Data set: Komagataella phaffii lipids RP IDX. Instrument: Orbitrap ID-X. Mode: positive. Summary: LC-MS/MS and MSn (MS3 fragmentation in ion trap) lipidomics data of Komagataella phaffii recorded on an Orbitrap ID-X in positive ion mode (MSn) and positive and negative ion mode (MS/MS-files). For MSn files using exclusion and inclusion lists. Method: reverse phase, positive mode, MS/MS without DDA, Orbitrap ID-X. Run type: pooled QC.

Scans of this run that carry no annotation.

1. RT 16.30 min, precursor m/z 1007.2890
130.8781 31
147.1054 100
147.1180 43
202.0777 15
598.9183 51
618.5088 55
890.1669 54

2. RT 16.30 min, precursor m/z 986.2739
147.0941 34
147.1069 35
167.0554 56
169.0520 35
225.0430 45
239.0954 63
240.0970 57
241.0924 50
286.0121 31
299.0627 97
300.0637 51
301.0609 100
302.0585 50
303.0585 34
356.0684 32
357.0682 55
359.0260 39
359.0716 34
360.0295 55
361.0275 97
362.0272 65
363.0224 43

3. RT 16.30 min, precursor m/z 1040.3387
147.1005 100
147.1127 95
202.0777 16
423.4647 55
487.7469 52
536.5976 83
717.7787 56

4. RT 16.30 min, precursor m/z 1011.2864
124.0231 14
147.0969 24
147.1089 34
147.1231 14
202.0777 5
268.2495 23
269.7556 18
395.3432 18
1011.2890 100

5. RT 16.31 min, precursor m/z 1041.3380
120.9650 36
147.1036 100
161.8768 55
202.0777 15
326.2727 53
497.6015 58
630.2424 56
727.6826 51

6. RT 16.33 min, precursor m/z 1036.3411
147.0961 62
147.1077 100
191.0415 39
202.0777 13
210.2398 49
214.7962 44
309.2047 40
686.8148 51

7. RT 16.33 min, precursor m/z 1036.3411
147.0967 89
147.1080 100
202.0777 21
236.2519 76
270.8066 87
374.7579 79
491.7828 77
505.8492 68
872.7910 69
873.0436 72

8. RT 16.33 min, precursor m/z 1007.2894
147.0999 31
147.1119 32
188.9561 23
202.0777 6
251.2795 21
739.1793 23
751.8342 23
1007.2964 100

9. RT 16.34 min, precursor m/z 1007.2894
147.0952 100
147.1078 99
158.0909 54
185.9245 39
202.0777 15
333.8110 46
358.7253 46
475.4227 60
588.2108 60
725.4437 62

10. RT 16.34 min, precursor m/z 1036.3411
109.9121 36
113.0477 35
121.9700 32
125.0891 33
147.1010 100
147.1132 93
202.0777 15
214.1695 49
253.8147 60
254.2419 56
428.2024 59
754.7393 65

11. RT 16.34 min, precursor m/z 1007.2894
120.7674 10
147.1008 28
147.1137 21
171.3933 14
173.4328 100
173.4511 27
202.0777 4
242.4758 13

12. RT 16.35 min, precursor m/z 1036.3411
147.0961 94
147.1093 100
202.0777 14
775.2499 50

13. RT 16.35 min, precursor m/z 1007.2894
147.0990 100
147.1108 82
202.0777 14
221.9328 45
280.2529 45
348.8460 46

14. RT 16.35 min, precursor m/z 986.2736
115.0810 14
145.0627 17
147.1043 35
147.1162 27
202.0777 6
416.7298 19
431.0861 33
432.0883 21
500.6777 23
892.6478 24
986.2723 100

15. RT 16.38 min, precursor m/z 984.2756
147.1116 9
202.0777 3
300.0655 10
357.0684 16
364.1254 11
371.1198 12
429.0922 14
430.0894 17
431.0889 38
432.0843 16
503.1022 11
505.1095 27
506.1117 12
984.2789 100

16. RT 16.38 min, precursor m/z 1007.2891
147.0977 100
147.1099 90
193.8056 54
202.0777 18
328.0392 52
363.2984 55
370.1098 70
393.9465 71
493.4781 56
656.6006 72

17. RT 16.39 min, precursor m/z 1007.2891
101.0466 34
147.0934 58
147.1052 100
147.1178 56
147.9356 42
202.0777 16
231.8033 44
962.9097 52

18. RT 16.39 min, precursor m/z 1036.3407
100.8851 33
134.1004 38
147.0928 60
147.1046 100
202.0777 15
216.8671 49
248.7374 49
259.9193 52
459.3716 50
807.3229 53
914.5731 55

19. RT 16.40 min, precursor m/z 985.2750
132.9627 21
147.0974 38
147.1098 45
195.8100 20
202.0777 7
279.8346 24
318.7608 25
341.1169 26
737.7772 26
985.2771 100

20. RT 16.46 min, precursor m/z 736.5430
108.1179 36
117.9930 35
147.0936 74
147.1058 100
147.1177 46
202.0777 19
457.8975 59
495.7234 57

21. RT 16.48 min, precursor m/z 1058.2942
239.0949 16
240.0958 7
241.0928 7
299.0619 21
300.0626 12
301.0598 15
355.0701 42
356.0708 33
357.0684 44
358.0690 15
429.0892 18
430.0896 17
431.0872 28
432.0876 11
503.1078 11
504.1086 13
505.1063 26
506.1064 13
507.1047 9
579.1255 7
1041.2660 8
1058.2935 100

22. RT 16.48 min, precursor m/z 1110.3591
119.0224 33
147.0531 35
147.0906 69
147.1033 100
147.1152 78
202.0777 13
221.2134 44
286.7084 48
302.2998 53
715.2438 48

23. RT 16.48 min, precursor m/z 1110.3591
106.0137 36
136.0590 42
147.0920 65
147.1040 100
147.1165 64
147.1562 45
202.0777 16
469.9959 56
1020.3658 61

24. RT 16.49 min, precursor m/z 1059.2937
239.0949 13
240.0957 7
241.0927 8
299.0618 16
300.0625 12
301.0598 15
355.0702 31
356.0707 30
357.0683 48
358.0688 23
359.0665 10
429.0889 11
430.0896 17
431.0872 26
432.0875 16
433.0854 9
504.1082 10
505.1066 21
506.1065 20
507.1050 12
1042.2650 8
1059.2925 100

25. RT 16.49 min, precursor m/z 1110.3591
147.0990 100
147.1109 93
202.0777 16
338.9517 60
560.8550 64
705.0952 64

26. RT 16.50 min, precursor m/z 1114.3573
117.9394 38
147.1028 100
147.1151 64
202.0777 15
353.2753 62

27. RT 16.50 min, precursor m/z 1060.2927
239.0952 10
241.0928 8
299.0627 13
300.0626 10
301.0603 18
302.0603 7
355.0708 22
356.0717 22
357.0692 43
358.0695 21
359.0673 17
429.0898 9
430.0907 10
431.0885 21
432.0889 15
433.0867 15
505.1084 18
506.1078 16
507.1055 16
508.1086 7
1043.2684 8
1060.2964 100

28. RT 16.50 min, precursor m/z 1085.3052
105.9974 6
147.0991 18
147.1108 19
202.0777 3
526.0103 11
678.1994 13
755.1419 11
1085.3094 100

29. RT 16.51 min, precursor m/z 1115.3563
110.9330 44
147.0970 61
147.1089 100
152.0075 41
189.1207 52
193.2240 44
202.0777 15
276.8868 52

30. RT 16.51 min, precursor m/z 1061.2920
147.0969 8
147.1093 9
239.0948 11
241.0922 7
299.0618 9
301.0595 13
355.0709 13
356.0709 18
357.0686 38
358.0690 27
359.0676 19
360.0682 7
430.0899 8
431.0874 19
432.0889 16
433.0871 19
505.1060 9
506.1077 15
507.1074 15
508.1101 10
1044.2788 8
1061.2930 100

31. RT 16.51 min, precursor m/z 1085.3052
134.0667 66
159.9757 61
183.0380 66
202.0777 23
252.8374 83
261.8795 78
374.0590 81
468.9714 100

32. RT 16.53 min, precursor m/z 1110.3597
142.8608 52
147.0970 90
147.1084 100
147.1196 60
195.8653 55
202.0777 18
324.8768 73
337.1268 75
437.1624 69
588.9740 74
642.6266 65
791.5660 70

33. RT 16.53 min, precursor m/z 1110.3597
113.0953 32
147.1032 100
147.1156 69
202.0777 15
342.8296 49
396.8199 56
495.7227 52

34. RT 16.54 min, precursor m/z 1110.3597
123.0847 38
147.1018 99
147.1145 100
154.9007 47
157.9281 45
202.0777 13
291.9091 52
739.4196 60
883.2026 68
1055.1284 61

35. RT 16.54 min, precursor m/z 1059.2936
239.0953 16
240.0971 7
241.0925 6
299.0626 17
300.0628 12
301.0603 12
302.0604 6
355.0708 29
356.0715 31
357.0692 44
358.0699 23
359.0677 10
429.0887 12
430.0904 18
431.0881 25
432.0870 16
433.0846 9
504.1084 9
505.1088 21
506.1071 16
507.1055 13
1059.2975 100

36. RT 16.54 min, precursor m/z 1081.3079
131.9061 38
147.1009 100
147.1135 75
202.0777 15
285.2081 44
588.3975 49
915.8737 56
939.6465 47
940.0062 46

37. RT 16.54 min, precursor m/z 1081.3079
139.1539 11
147.0913 13
147.1032 30
149.9042 11
202.0777 4
362.8837 16
467.3495 16
486.3031 16
842.2319 16
1081.3091 100

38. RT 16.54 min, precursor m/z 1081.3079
104.9574 33
147.1001 100
147.1122 82
202.0777 15
324.6530 52
503.6013 54
718.2321 50
758.1035 67

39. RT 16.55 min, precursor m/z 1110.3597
119.1346 36
121.8936 32
147.0986 100
147.1107 93
202.0777 15
341.2055 50
631.2274 63
652.5678 52

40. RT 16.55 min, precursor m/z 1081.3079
112.8395 27
147.1001 87
147.1125 100
174.1419 37
202.0777 12
213.7933 44
217.1018 43
286.9352 44
297.0043 59
411.0527 51
542.0474 49
966.5000 52

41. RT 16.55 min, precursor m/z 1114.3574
126.9820 35
140.9978 41
147.1005 100
147.1124 90
202.0777 15
374.2832 60
789.8976 54

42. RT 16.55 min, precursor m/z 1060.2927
147.0877 10
147.1006 22
147.1131 15
241.0921 15
299.0612 16
301.0596 14
355.0700 23
356.0702 28
357.0688 40
358.0668 17
359.0621 12
429.0916 12
430.0914 13
431.0864 22
432.0863 24
433.0901 16
505.1099 24
506.1064 16
507.1036 12
508.1092 11
847.4143 13
1060.2939 100

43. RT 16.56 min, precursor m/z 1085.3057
147.0906 37
147.1026 100
147.1152 72
174.9193 47
202.0777 13
333.1266 48
716.8675 51

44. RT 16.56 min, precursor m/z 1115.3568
147.0021 41
147.0763 53
147.0941 75
147.1068 100
202.0777 13
324.9974 48
698.5400 53

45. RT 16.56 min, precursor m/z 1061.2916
147.0942 41
147.1063 50
202.0777 10
266.8266 31
448.2233 33
514.0097 32
1061.2997 100

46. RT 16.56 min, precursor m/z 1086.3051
103.8907 52
106.9089 48
112.8415 61
116.9504 65
202.0777 33
302.1788 94
312.9073 92
405.8414 83
535.8148 93
771.0353 100
795.6340 93

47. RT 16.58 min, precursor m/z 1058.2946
147.0986 8
147.1111 7
239.0948 14
241.0928 8
295.1040 7
299.0623 16
301.0603 12
355.0706 34
356.0715 32
357.0686 36
358.0701 15
429.0899 16
430.0902 20
431.0879 25
432.0897 14
503.1052 7
504.1082 11
505.1061 20
506.1089 10
507.1074 9
1041.2821 7
1058.2957 100

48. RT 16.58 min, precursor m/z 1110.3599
133.9805 35
147.0932 60
147.1052 100
147.1172 48
154.8322 41
202.0777 13
232.9511 42
261.0447 45
398.8512 57
1106.6603 56

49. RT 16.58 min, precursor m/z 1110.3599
147.1037 100
147.1159 79
202.0777 14
267.9102 53
343.7943 48
382.2525 52
429.3198 54
513.5421 58
516.1432 53

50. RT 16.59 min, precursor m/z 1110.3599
147.0926 56
147.1051 100
147.1164 55
161.1209 49
202.0777 15
233.9462 51
273.2447 48

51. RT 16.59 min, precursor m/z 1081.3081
147.0976 85
147.1097 100
188.1973 42
202.0777 12
283.9148 44
321.2814 45
450.4824 47
898.1152 49
1081.3096 68

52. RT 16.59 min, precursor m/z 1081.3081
114.0191 35
147.0992 100
147.1111 80
194.9714 42
195.1948 44
202.0777 13
235.1694 48
325.7377 51

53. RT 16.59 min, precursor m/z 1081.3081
133.1351 40
147.1020 100
147.1138 61
202.0777 14
326.0947 48
330.8336 49
364.2827 53
458.3793 52
820.5157 56

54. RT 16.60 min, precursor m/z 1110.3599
114.8865 39
147.0972 91
147.1090 100
147.1247 54
202.0777 19
355.0688 78
509.7971 79

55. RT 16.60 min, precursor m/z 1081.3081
147.0903 43
147.1024 100
147.1151 85
202.0777 15

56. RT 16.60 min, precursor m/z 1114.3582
119.1044 32
121.8372 34
147.1043 100
159.0844 47
202.0777 18
546.2408 59
1093.3126 61

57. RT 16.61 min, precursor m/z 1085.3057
138.0866 62
147.0919 80
147.1050 90
162.9156 64
202.0777 23
212.8299 100
539.5099 79

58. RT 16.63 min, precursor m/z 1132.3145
239.0949 25
240.0958 10
241.0926 10
295.1034 13
299.0620 24
300.0625 14
301.0599 15
355.0703 60
356.0709 42
357.0685 54
358.0688 17
429.0895 50
430.0899 47
431.0876 68
432.0878 26
433.0864 14
503.1086 12
504.1092 14
505.1070 24
506.1069 12
1115.2877 11
1132.3140 100

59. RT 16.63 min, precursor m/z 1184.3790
147.0970 85
147.1092 100
147.1210 39
201.2150 39
202.0777 13
464.4660 50
584.3465 43

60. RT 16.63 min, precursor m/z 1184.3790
124.1605 42
147.0949 96
147.1077 100
147.1193 45
159.1493 39
202.0777 10
958.2679 65
1048.2234 57
1117.6998 52

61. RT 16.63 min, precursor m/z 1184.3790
126.8410 34
147.0879 56
147.1008 100
147.1132 80
202.0777 17
383.1313 58
562.2847 57
614.7084 52

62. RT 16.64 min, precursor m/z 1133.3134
239.0950 21
240.0960 10
241.0928 10
295.1036 10
299.0622 20
300.0629 13
301.0603 16
355.0705 42
356.0712 39
357.0687 55
358.0693 28
359.0672 10
429.0898 34
430.0902 41
431.0880 61
432.0882 42
433.0866 19
504.1094 11
505.1075 20
506.1074 16
1116.2874 12
1133.3134 100

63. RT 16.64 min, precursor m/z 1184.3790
109.1108 29
147.0927 61
147.1049 100
147.1173 54
202.0777 14
517.5955 52
687.4906 51
723.2178 53
734.9663 51
